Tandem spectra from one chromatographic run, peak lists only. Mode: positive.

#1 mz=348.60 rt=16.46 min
[
1. 210.111 1000
2. 98.981 279
3. 330.339 244
4. 192.093 224
5. 327.076 214
6. 164.923 191
7. 192.097 185
8. 164.917 179
9. 211.113 153
10. 327.089 148
11. 328.085 139
12. 192.101 138
13. 203.053 138
14. 203.049 135
15. 211.118 130
16. 326.967 107
17. 211.109 105
18. 95.084 94
19. 266.992 84
20. 330.329 84
21. 333.149 83
22. 186.913 82
]

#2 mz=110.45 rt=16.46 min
[
1. 58.064 1000
2. 62.928 323
3. 59.071 264
4. 80.972 128
5. 77.037 123
6. 55.052 117
7. 93.042 99
8. 93.046 97
9. 65.037 81
10. 67.053 81
11. 64.925 76
12. 79.055 70
13. 79.052 68
14. 66.032 58
15. 91.053 58
16. 65.040 53
17. 51.022 52
18. 69.044 46
19. 80.049 43
20. 103.955 39
21. 53.037 39
22. 62.961 37
]

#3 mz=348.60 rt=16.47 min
[
1. 210.111 1000
2. 98.982 527
3. 192.097 280
4. 192.103 181
5. 98.985 166
6. 98.979 160
7. 98.988 151
8. 330.339 138
9. 203.051 127
10. 81.067 118
11. 211.109 118
12. 164.921 111
13. 164.914 105
14. 327.083 103
15. 326.967 101
16. 327.073 97
17. 211.113 96
18. 164.917 88
19. 330.326 88
20. 203.055 87
21. 336.249 84
22. 330.331 80
]

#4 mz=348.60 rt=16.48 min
[
1. 210.109 1000
2. 210.105 933
3. 164.915 294
4. 98.981 277
5. 192.095 264
6. 330.336 243
7. 192.099 236
8. 210.099 215
9. 327.081 206
10. 330.344 197
11. 211.111 188
12. 336.246 187
13. 203.053 176
14. 192.091 156
15. 98.986 146
16. 203.047 143
17. 164.924 140
18. 326.969 138
19. 105.034 133
20. 326.959 132
21. 165.049 131
22. 327.073 128
]

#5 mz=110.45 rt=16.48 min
[
1. 58.064 1000
2. 62.927 354
3. 59.071 275
4. 55.053 178
5. 80.973 148
6. 77.038 122
7. 93.043 121
8. 65.036 116
9. 67.052 114
10. 93.046 98
11. 79.052 95
12. 91.053 92
13. 64.926 83
14. 69.044 78
15. 66.033 68
16. 91.050 66
17. 51.021 57
18. 62.961 47
19. 69.069 39
20. 103.954 38
21. 69.067 37
22. 98.982 37
]

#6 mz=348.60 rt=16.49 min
[
1. 210.107 1000
2. 210.111 878
3. 192.097 270
4. 327.073 213
5. 327.081 213
6. 192.091 200
7. 98.982 192
8. 192.107 185
9. 164.919 185
10. 164.923 180
11. 203.047 169
12. 98.979 162
13. 211.111 154
14. 211.107 146
15. 330.328 133
16. 119.084 129
17. 98.986 128
18. 326.964 120
19. 165.047 119
20. 164.928 113
21. 326.972 112
22. 203.051 108
]

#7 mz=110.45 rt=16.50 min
[
1. 58.064 1000
2. 62.927 295
3. 59.073 242
4. 55.052 116
5. 93.043 107
6. 77.037 101
7. 80.972 95
8. 67.053 89
9. 91.053 87
10. 64.924 77
11. 79.052 74
12. 65.037 71
13. 65.040 55
14. 64.926 54
15. 66.033 48
16. 51.022 40
17. 66.031 39
18. 103.954 37
19. 77.042 37
20. 62.961 30
21. 69.044 30
22. 103.956 30
]

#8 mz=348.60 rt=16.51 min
[
1. 210.109 1000
2. 192.095 269
3. 165.051 253
4. 119.084 225
5. 164.915 217
6. 210.119 213
7. 98.985 191
8. 164.924 179
9. 335.181 166
10. 192.101 164
11. 203.055 152
12. 327.073 140
13. 331.214 139
14. 327.081 136
15. 211.109 134
16. 326.961 132
17. 211.113 126
18. 203.049 125
19. 185.038 110
20. 332.324 109
21. 335.168 108
22. 185.042 105
]

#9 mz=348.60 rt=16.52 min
[
1. 210.109 1000
2. 119.085 311
3. 119.082 252
4. 165.045 226
5. 192.103 222
6. 165.049 188
7. 192.099 184
8. 164.919 163
9. 210.121 163
10. 211.111 152
11. 98.985 149
12. 203.051 135
13. 327.073 126
14. 326.966 123
15. 203.055 119
16. 338.342 114
17. 332.331 113
18. 335.173 109
19. 327.081 107
20. 330.333 106
21. 164.924 103
22. 335.222 99
]

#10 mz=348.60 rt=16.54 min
[
1. 210.109 1000
2. 210.105 780
3. 119.084 472
4. 165.045 313
5. 203.053 242
6. 119.087 234
7. 119.081 227
8. 98.982 222
9. 192.095 202
10. 192.099 178
11. 165.054 151
12. 164.923 146
13. 327.083 142
14. 203.047 136
15. 185.040 129
16. 326.956 126
17. 335.181 123
18. 192.105 121
19. 105.034 120
20. 211.115 119
21. 105.031 117
22. 98.985 115
]

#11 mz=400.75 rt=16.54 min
[
1. 283.261 1000
2. 164.919 458
3. 283.275 271
4. 385.176 265
5. 284.266 247
6. 164.930 211
7. 372.339 199
8. 284.271 196
9. 399.170 173
10. 57.067 168
11. 180.893 166
12. 399.184 166
13. 385.223 153
14. 385.187 150
15. 306.854 145
16. 385.245 143
17. 399.190 143
18. 142.936 138
19. 186.910 136
20. 327.081 135
21. 385.231 129
22. 381.263 127
]

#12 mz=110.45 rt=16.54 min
[
1. 58.064 1000
2. 62.927 353
3. 59.072 326
4. 55.051 124
5. 80.971 124
6. 77.037 108
7. 93.043 105
8. 64.925 103
9. 65.037 96
10. 67.053 90
11. 79.052 78
12. 91.054 61
13. 51.022 57
14. 57.068 49
15. 66.032 49
16. 66.034 47
17. 69.043 45
18. 103.954 42
19. 55.016 39
20. 69.068 39
21. 53.037 34
22. 103.956 31
]

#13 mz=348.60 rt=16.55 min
[
1. 210.109 1000
2. 210.105 818
3. 119.085 448
4. 119.082 439
5. 165.045 419
6. 98.983 389
7. 165.049 375
8. 203.051 323
9. 192.095 322
10. 57.068 265
11. 98.979 225
12. 164.917 219
13. 164.921 193
14. 185.040 177
15. 332.332 177
16. 327.081 175
17. 335.181 174
18. 338.342 168
19. 332.324 166
20. 164.924 165
21. 327.076 157
22. 211.113 153
]

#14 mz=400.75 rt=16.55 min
[
1. 283.259 1000
2. 283.266 790
3. 283.273 369
4. 164.917 231
5. 284.271 195
6. 164.923 181
7. 284.264 177
8. 180.893 131
9. 327.081 128
10. 164.928 109
11. 385.234 98
12. 399.182 91
13. 164.932 88
14. 385.229 83
15. 194.110 82
16. 284.257 75
17. 327.068 74
18. 154.121 73
19. 57.068 72
20. 372.353 72
21. 381.260 71
22. 134.998 68
]

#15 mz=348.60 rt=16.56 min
[
1. 210.107 1000
2. 119.082 695
3. 119.085 641
4. 165.047 458
5. 165.043 415
6. 98.981 276
7. 332.329 254
8. 165.038 242
9. 192.095 230
10. 327.078 218
11. 164.919 207
12. 119.090 199
13. 203.045 198
14. 203.049 183
15. 203.055 183
16. 105.031 182
17. 98.985 178
18. 330.339 173
19. 186.910 163
20. 164.924 151
21. 164.926 151
22. 165.054 149
]

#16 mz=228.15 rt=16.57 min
[
1. 55.051 1000
2. 93.068 917
3. 55.054 905
4. 91.054 865
5. 77.036 742
6. 57.069 731
7. 79.052 718
8. 77.038 651
9. 98.982 599
10. 109.098 574
11. 105.070 506
12. 119.084 487
13. 121.063 476
14. 81.070 467
15. 93.073 463
16. 111.039 428
17. 67.052 427
18. 215.126 416
19. 95.086 379
20. 69.068 363
21. 95.083 361
22. 133.100 354
]

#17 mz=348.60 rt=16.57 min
[
1. 210.107 1000
2. 119.084 646
3. 165.047 357
4. 98.984 337
5. 119.088 324
6. 164.917 279
7. 192.095 258
8. 328.082 242
9. 211.113 173
10. 164.926 168
11. 327.078 160
12. 57.069 154
13. 203.045 149
14. 330.334 148
15. 332.324 142
16. 211.109 137
17. 332.332 130
18. 164.923 124
19. 326.962 115
20. 327.071 114
21. 338.339 112
22. 203.051 110
]

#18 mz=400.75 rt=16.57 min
[
1. 283.261 1000
2. 284.267 252
3. 164.919 80
4. 164.925 72
5. 327.073 58
6. 284.252 51
7. 171.148 43
8. 399.185 41
9. 71.086 39
10. 385.234 35
11. 186.907 33
12. 369.128 33
13. 385.182 32
14. 149.021 32
15. 398.226 32
16. 327.078 31
17. 164.930 31
18. 399.179 31
19. 71.084 30
20. 372.345 30
21. 154.118 29
22. 180.897 29
]

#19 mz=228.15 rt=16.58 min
[
1. 91.051 1000
2. 55.052 918
3. 93.069 871
4. 57.069 830
5. 77.038 816
6. 215.122 621
7. 77.035 571
8. 79.052 562
9. 105.066 554
10. 95.086 482
11. 224.125 460
12. 155.067 436
13. 83.048 432
14. 119.082 412
15. 67.053 406
16. 58.065 406
17. 105.069 406
18. 98.981 402
19. 69.068 375
20. 107.084 370
21. 121.062 366
22. 81.070 357
]

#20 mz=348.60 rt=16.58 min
[
1. 210.111 1000
2. 210.105 835
3. 98.981 599
4. 119.084 436
5. 119.081 408
6. 165.049 383
7. 192.097 320
8. 165.045 220
9. 332.334 199
10. 203.049 195
11. 327.078 188
12. 164.923 172
13. 164.917 167
14. 332.329 160
15. 120.088 138
16. 327.086 115
17. 332.324 115
18. 338.342 112
19. 335.179 106
20. 334.231 105
21. 326.964 102
22. 335.184 100
]

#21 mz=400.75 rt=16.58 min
[
1. 283.264 1000
2. 284.267 154
3. 164.919 51
4. 57.068 26
5. 327.078 25
6. 385.182 24
7. 285.273 22
8. 164.925 22
9. 399.179 22
10. 85.100 22
11. 285.266 21
12. 285.280 20
13. 306.854 18
14. 306.847 18
15. 186.911 18
16. 372.347 15
17. 184.891 15
18. 327.083 15
19. 95.087 14
20. 164.932 14
21. 372.355 14
22. 180.887 13
]

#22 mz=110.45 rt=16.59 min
[
1. 58.064 1000
2. 62.927 303
3. 59.072 273
4. 55.052 139
5. 93.043 135
6. 77.037 102
7. 80.973 98
8. 67.052 90
9. 80.971 86
10. 65.037 79
11. 91.051 75
12. 79.054 73
13. 64.925 68
14. 51.022 57
15. 69.068 46
16. 66.032 42
17. 103.954 41
18. 57.032 36
19. 91.049 35
20. 69.045 35
21. 62.961 33
22. 69.041 33
]

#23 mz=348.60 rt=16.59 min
[
1. 210.107 1000
2. 119.085 458
3. 165.045 296
4. 165.049 270
5. 192.097 245
6. 164.919 204
7. 327.081 202
8. 332.326 199
9. 119.090 196
10. 327.073 161
11. 164.924 152
12. 98.982 149
13. 211.113 147
14. 98.985 145
15. 192.101 141
16. 332.334 140
17. 330.341 136
18. 203.055 129
19. 203.049 125
20. 88.073 121
21. 330.331 119
22. 164.928 119
]

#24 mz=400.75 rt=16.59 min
[
1. 283.264 1000
2. 284.264 192
3. 284.269 143
4. 164.919 43
5. 285.264 20
6. 285.271 20
7. 57.068 15
8. 109.095 14
9. 69.068 13
10. 327.083 13
11. 186.909 11
12. 186.912 11
13. 399.176 11
14. 399.184 11
15. 184.887 11
16. 285.278 10
17. 372.344 10
]

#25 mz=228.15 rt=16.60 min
[
1. 55.052 1000
2. 57.068 997
3. 77.038 981
4. 93.068 916
5. 91.053 646
6. 79.052 598
7. 105.069 587
8. 81.068 583
9. 95.084 513
10. 119.085 490
11. 133.098 489
12. 79.050 473
13. 105.072 440
14. 215.124 430
15. 111.041 411
16. 107.084 389
17. 165.052 389
18. 107.049 384
19. 93.064 375
20. 107.046 361
21. 69.069 354
22. 98.982 351
]

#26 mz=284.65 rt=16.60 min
[
1. 57.067 1000
2. 201.044 877
3. 71.084 775
4. 135.042 689
5. 201.040 667
6. 279.092 524
7. 279.085 513
8. 55.053 419
9. 81.067 414
10. 279.099 414
11. 164.930 412
12. 135.037 399
13. 95.081 377
14. 282.216 374
15. 81.069 366
16. 55.051 361
17. 164.915 357
18. 164.921 328
19. 109.100 322
20. 266.996 311
21. 69.068 302
22. 71.086 293
]

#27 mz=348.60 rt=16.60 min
[
1. 210.111 1000
2. 119.084 475
3. 192.099 384
4. 119.081 362
5. 327.081 293
6. 192.095 238
7. 164.917 231
8. 165.043 228
9. 165.045 228
10. 335.181 225
11. 327.086 207
12. 98.982 197
13. 203.049 194
14. 211.107 159
15. 192.105 158
16. 164.928 150
17. 326.966 142
18. 119.091 141
19. 332.334 138
20. 57.068 136
21. 326.959 136
22. 165.049 133
]

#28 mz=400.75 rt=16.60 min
[
1. 283.264 1000
2. 284.266 152
3. 164.919 24
4. 285.271 20
5. 164.930 15
6. 57.068 12
7. 327.083 12
8. 285.278 11
9. 164.924 11
]

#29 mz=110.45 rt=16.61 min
[
1. 58.064 1000
2. 62.928 341
3. 59.072 292
4. 80.972 153
5. 65.037 142
6. 55.054 136
7. 91.053 131
8. 77.037 126
9. 93.043 122
10. 67.052 112
11. 64.925 89
12. 79.052 70
13. 51.023 67
14. 51.021 65
15. 79.055 65
16. 66.033 61
17. 77.042 50
18. 103.952 49
19. 69.043 47
20. 69.067 43
21. 53.038 37
22. 57.032 36
]

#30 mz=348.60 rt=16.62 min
[
1. 210.109 1000
2. 119.084 328
3. 98.981 279
4. 192.095 262
5. 164.919 214
6. 327.078 199
7. 98.984 198
8. 192.101 188
9. 98.986 182
10. 203.049 180
11. 119.088 173
12. 328.354 170
13. 192.105 164
14. 327.071 147
15. 165.049 143
16. 164.928 130
17. 203.053 127
18. 211.117 124
19. 326.962 122
20. 73.043 120
21. 332.329 119
22. 330.336 119
]

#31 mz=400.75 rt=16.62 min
[
1. 283.264 1000
2. 284.269 153
3. 284.264 151
4. 285.269 18
5. 164.919 16
6. 57.068 14
7. 71.084 14
8. 285.264 12
9. 164.914 11
]

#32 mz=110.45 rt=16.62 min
[
1. 58.064 1000
2. 62.926 319
3. 59.072 304
4. 91.053 222
5. 55.052 183
6. 65.037 151
7. 77.037 149
8. 67.053 118
9. 79.054 113
10. 93.043 111
11. 80.971 100
12. 64.925 97
13. 80.974 95
14. 51.021 93
15. 93.046 81
16. 79.051 68
17. 66.033 65
18. 103.952 56
19. 69.044 51
20. 62.962 48
21. 55.016 45
22. 53.037 44
]

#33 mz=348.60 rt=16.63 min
[
1. 210.111 1000
2. 192.097 332
3. 119.084 300
4. 119.081 267
5. 203.053 233
6. 164.916 228
7. 164.921 199
8. 328.357 186
9. 330.334 186
10. 328.364 183
11. 69.067 177
12. 192.101 175
13. 98.985 169
14. 327.076 132
15. 328.352 127
16. 330.339 126
17. 336.251 124
18. 203.047 121
19. 326.967 119
20. 98.981 110
21. 164.928 109
22. 73.046 106
]

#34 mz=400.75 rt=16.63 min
[
1. 283.261 1000
2. 284.266 157
3. 285.266 18
4. 57.068 13
5. 164.917 12
6. 164.923 12
7. 285.276 12
]

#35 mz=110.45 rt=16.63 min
[
1. 58.064 1000
2. 62.928 411
3. 91.053 383
4. 59.072 346
5. 65.037 240
6. 77.037 167
7. 93.043 153
8. 55.052 145
9. 67.053 141
10. 80.972 137
11. 79.054 100
12. 64.926 98
13. 51.022 85
14. 79.050 76
15. 67.056 66
16. 69.043 62
17. 66.032 43
18. 53.038 42
19. 103.954 42
20. 69.046 40
21. 57.068 39
22. 62.962 39
]

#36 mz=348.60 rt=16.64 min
[
1. 210.111 1000
2. 203.052 271
3. 328.354 250
4. 328.367 248
5. 119.087 201
6. 164.921 198
7. 328.359 186
8. 327.081 179
9. 328.347 175
10. 192.103 160
11. 119.082 158
12. 192.097 150
13. 326.969 134
14. 164.925 133
15. 98.979 133
16. 211.109 122
17. 192.091 113
18. 326.962 109
19. 98.984 107
20. 211.116 102
21. 332.329 102
22. 165.049 97
]

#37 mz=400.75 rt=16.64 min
[
1. 283.262 1000
2. 284.264 146
3. 284.269 123
4. 57.068 18
5. 285.271 17
6. 57.071 15
7. 285.264 12
8. 164.917 11
9. 164.923 11
]

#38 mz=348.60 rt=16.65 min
[
1. 210.109 1000
2. 328.357 310
3. 210.099 291
4. 164.916 232
5. 98.984 219
6. 192.099 204
7. 98.979 191
8. 203.052 184
9. 192.093 181
10. 119.081 181
11. 327.071 181
12. 203.056 160
13. 210.119 160
14. 327.078 151
15. 164.923 141
16. 334.231 129
17. 98.986 125
18. 211.109 114
19. 334.244 108
20. 73.048 107
21. 338.339 104
22. 331.212 101
]

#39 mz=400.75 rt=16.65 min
[
1. 283.262 1000
2. 284.264 136
3. 284.269 135
4. 164.917 16
5. 285.266 15
6. 164.912 15
7. 164.921 13
8. 285.259 11
9. 285.278 11
10. 57.066 11
]

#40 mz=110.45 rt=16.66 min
[
1. 58.064 1000
2. 91.054 676
3. 65.037 375
4. 62.928 331
5. 59.071 275
6. 77.037 131
7. 55.053 118
8. 93.043 111
9. 79.054 107
10. 80.972 96
11. 64.924 88
12. 67.052 88
13. 93.046 87
14. 51.021 71
15. 92.056 63
16. 64.928 59
17. 66.033 52
18. 103.954 47
19. 69.044 45
20. 69.041 40
21. 69.046 36
22. 62.961 35
]

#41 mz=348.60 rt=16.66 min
[
1. 210.109 1000
2. 328.364 293
3. 328.352 252
4. 328.359 243
5. 164.916 174
6. 326.964 167
7. 327.084 167
8. 327.079 161
9. 192.101 155
10. 192.097 151
11. 98.984 140
12. 203.052 124
13. 164.919 122
14. 192.092 122
15. 330.339 113
16. 98.981 94
17. 329.360 93
18. 326.954 91
19. 328.085 90
20. 211.111 87
21. 330.334 87
22. 164.923 82
]

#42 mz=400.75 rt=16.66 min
[
1. 283.264 1000
2. 284.267 158
3. 164.919 20
4. 57.068 17
5. 285.269 14
6. 327.081 12
7. 285.262 11
8. 164.923 11
9. 327.076 10
]

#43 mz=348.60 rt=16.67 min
[
1. 210.111 1000
2. 328.354 368
3. 98.984 180
4. 203.052 174
5. 192.095 163
6. 164.919 158
7. 327.073 155
8. 329.362 147
9. 326.967 143
10. 57.068 137
11. 310.346 120
12. 334.231 119
13. 211.114 115
14. 330.341 98
15. 186.909 94
16. 330.331 93
17. 119.082 92
18. 185.036 88
19. 328.082 76
20. 73.045 75
]

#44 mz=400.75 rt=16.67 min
[
1. 283.262 1000
2. 284.264 189
3. 164.919 28
4. 285.273 21
5. 57.069 20
6. 394.328 20
7. 285.269 19
8. 164.923 18
9. 394.339 17
10. 57.067 14
11. 71.084 13
12. 394.333 13
13. 392.307 13
14. 392.315 12
]

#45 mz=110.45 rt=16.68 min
[
1. 91.053 1000
2. 58.064 978
3. 65.037 376
4. 62.928 296
5. 59.071 258
6. 80.972 159
7. 77.036 149
8. 93.043 130
9. 55.054 116
10. 67.053 101
11. 79.055 89
12. 51.022 87
13. 79.052 81
14. 64.925 73
15. 79.050 55
16. 92.055 55
17. 69.043 52
18. 66.034 38
19. 69.067 36
20. 103.955 33
21. 80.977 32
22. 66.032 32
]

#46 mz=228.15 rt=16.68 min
[
1. 93.070 1000
2. 55.053 954
3. 105.067 833
4. 57.067 814
5. 57.069 738
6. 77.036 737
7. 77.038 696
8. 91.050 626
9. 91.053 619
10. 107.048 599
11. 79.054 595
12. 111.042 594
13. 215.126 579
14. 81.070 577
15. 119.082 565
16. 121.064 561
17. 95.083 554
18. 98.981 511
19. 107.045 492
20. 67.052 469
21. 155.069 462
22. 71.084 429
]

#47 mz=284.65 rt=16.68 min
[
1. 135.044 1000
2. 57.068 640
3. 279.097 446
4. 201.042 382
5. 164.919 348
6. 69.067 290
7. 71.082 228
8. 95.084 198
9. 280.090 193
10. 105.069 185
11. 93.068 182
12. 121.099 179
13. 88.074 176
14. 250.968 175
15. 133.100 171
16. 147.111 165
17. 109.100 158
18. 67.053 155
19. 266.992 153
20. 239.089 151
]

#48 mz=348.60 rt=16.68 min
[
1. 210.107 1000
2. 210.113 560
3. 328.354 436
4. 328.362 371
5. 192.099 272
6. 98.981 265
7. 98.985 216
8. 329.357 200
9. 327.076 171
10. 164.925 164
11. 203.054 148
12. 310.349 145
13. 164.919 144
14. 73.045 143
15. 329.365 136
16. 310.344 131
17. 203.050 130
18. 326.962 124
19. 164.914 120
20. 334.239 119
21. 211.114 111
22. 211.107 109
]

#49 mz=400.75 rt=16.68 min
[
1. 283.264 1000
2. 284.267 190
3. 284.260 137
4. 394.333 43
5. 164.916 38
6. 164.921 32
7. 394.322 29
8. 285.269 26
9. 57.068 25
10. 399.179 24
11. 394.314 23
12. 285.273 19
13. 392.315 19
14. 394.345 17
15. 395.332 17
16. 392.323 16
17. 186.909 15
18. 81.068 13
19. 83.083 13
20. 71.085 13
21. 327.068 13
22. 57.066 12
]

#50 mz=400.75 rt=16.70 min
[
1. 283.262 1000
2. 284.267 193
3. 284.271 138
4. 394.331 102
5. 394.325 90
6. 164.921 49
7. 395.329 34
8. 164.914 34
9. 57.067 30
10. 164.925 27
11. 392.312 26
12. 327.076 22
13. 394.347 22
14. 83.083 21
15. 399.176 20
16. 186.911 20
17. 395.321 20
18. 395.335 20
19. 285.266 19
20. 85.029 18
21. 164.928 18
22. 394.311 17
]

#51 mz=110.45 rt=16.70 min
[
1. 91.053 1000
2. 58.064 782
3. 65.036 327
4. 62.928 223
5. 59.071 192
6. 77.037 129
7. 80.971 123
8. 67.053 104
9. 55.054 96
10. 77.040 94
11. 93.043 86
12. 51.022 73
13. 64.926 72
14. 79.054 72
15. 93.041 68
16. 79.051 67
17. 64.924 66
18. 92.056 63
19. 80.975 61
20. 69.044 42
21. 79.056 40
22. 53.037 39
]

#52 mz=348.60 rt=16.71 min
[
1. 210.109 1000
2. 328.362 515
3. 328.349 513
4. 328.357 494
5. 192.097 397
6. 164.919 317
7. 203.054 273
8. 310.351 241
9. 327.078 232
10. 164.916 230
11. 334.236 223
12. 211.114 214
13. 98.982 211
14. 329.367 207
15. 327.084 204
16. 98.985 182
17. 98.979 177
18. 57.068 173
19. 326.962 172
20. 185.038 170
21. 310.346 169
22. 327.073 168
]

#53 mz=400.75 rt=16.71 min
[
1. 283.266 1000
2. 394.328 185
3. 284.267 158
4. 164.921 76
5. 395.326 54
6. 392.315 35
7. 327.084 34
8. 399.188 34
9. 385.182 28
10. 327.071 27
11. 285.264 26
12. 372.345 25
13. 375.298 25
14. 283.240 21
15. 71.086 20
16. 306.854 20
17. 385.224 19
18. 57.068 19
19. 95.081 19
20. 398.229 18
21. 186.913 18
22. 180.897 18
]

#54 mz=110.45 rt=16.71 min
[
1. 91.054 1000
2. 58.064 976
3. 65.037 374
4. 62.928 308
5. 59.072 299
6. 77.037 135
7. 80.972 114
8. 55.054 109
9. 93.042 103
10. 79.052 100
11. 67.052 78
12. 51.022 71
13. 64.925 67
14. 51.024 59
15. 92.055 52
16. 66.033 51
17. 59.068 50
18. 92.059 39
19. 62.961 38
20. 103.954 34
21. 69.067 34
22. 66.040 34
]

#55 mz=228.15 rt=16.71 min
[
1. 93.068 1000
2. 57.068 948
3. 77.036 899
4. 77.038 886
5. 91.051 878
6. 55.053 755
7. 119.084 725
8. 67.052 677
9. 79.055 673
10. 79.051 621
11. 107.048 533
12. 121.062 515
13. 95.086 511
14. 215.124 505
15. 57.072 502
16. 77.041 499
17. 105.066 494
18. 105.070 493
19. 58.064 484
20. 165.054 478
21. 81.068 427
22. 83.047 423
]

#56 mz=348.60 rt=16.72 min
[
1. 210.109 1000
2. 210.103 399
3. 328.359 311
4. 328.354 290
5. 328.347 207
6. 192.099 198
7. 98.982 197
8. 119.082 175
9. 310.346 168
10. 310.354 153
11. 164.919 146
12. 327.078 145
13. 203.058 133
14. 203.050 131
15. 203.054 131
16. 326.962 125
17. 310.341 113
18. 329.360 105
19. 164.926 100
20. 109.098 99
21. 211.109 99
22. 185.042 95
]

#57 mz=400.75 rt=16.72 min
[
1. 283.264 1000
2. 283.259 729
3. 394.333 324
4. 394.342 151
5. 284.271 132
6. 164.919 90
7. 395.332 70
8. 395.338 67
9. 395.324 64
10. 164.923 60
11. 395.346 42
12. 392.312 38
13. 392.321 37
14. 284.255 36
15. 164.928 34
16. 186.913 34
17. 399.174 33
18. 399.190 32
19. 375.292 29
20. 327.078 27
21. 375.309 27
22. 399.168 27
]

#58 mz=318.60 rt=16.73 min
[
1. 98.982 1000
2. 98.978 340
3. 161.094 333
4. 135.044 281
5. 314.276 265
6. 314.281 230
7. 215.023 220
8. 161.098 214
9. 152.058 208
10. 312.362 202
11. 312.370 187
12. 161.091 183
13. 135.047 166
14. 153.065 163
15. 55.053 162
16. 215.027 162
17. 164.923 154
18. 153.068 146
19. 312.323 146
20. 314.285 144
21. 312.355 143
22. 69.069 141
]

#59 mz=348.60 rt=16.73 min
[
1. 210.107 1000
2. 210.113 923
3. 328.351 395
4. 328.356 377
5. 328.361 303
6. 192.095 249
7. 164.915 236
8. 98.983 231
9. 192.101 195
10. 327.075 193
11. 164.919 174
12. 164.921 174
13. 310.346 169
14. 203.049 167
15. 164.926 161
16. 329.362 147
17. 211.107 141
18. 327.083 135
19. 95.083 128
20. 326.964 127
21. 327.068 126
22. 310.338 125
]

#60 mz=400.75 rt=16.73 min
[
1. 283.261 1000
2. 394.333 550
3. 394.324 539
4. 284.264 251
5. 164.921 173
6. 395.334 143
7. 395.329 90
8. 164.924 79
9. 395.323 77
10. 284.257 70
11. 399.170 66
12. 327.075 62
13. 164.928 59
14. 373.266 52
15. 399.181 50
16. 399.176 48
17. 180.889 45
18. 283.282 44
19. 385.237 44
20. 327.083 43
21. 379.221 43
22. 327.070 42
]

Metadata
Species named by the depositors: Water
Study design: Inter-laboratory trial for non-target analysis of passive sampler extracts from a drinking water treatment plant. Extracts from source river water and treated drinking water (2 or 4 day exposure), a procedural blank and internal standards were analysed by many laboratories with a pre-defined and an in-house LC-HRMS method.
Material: drinking water passive sampler extract
Method: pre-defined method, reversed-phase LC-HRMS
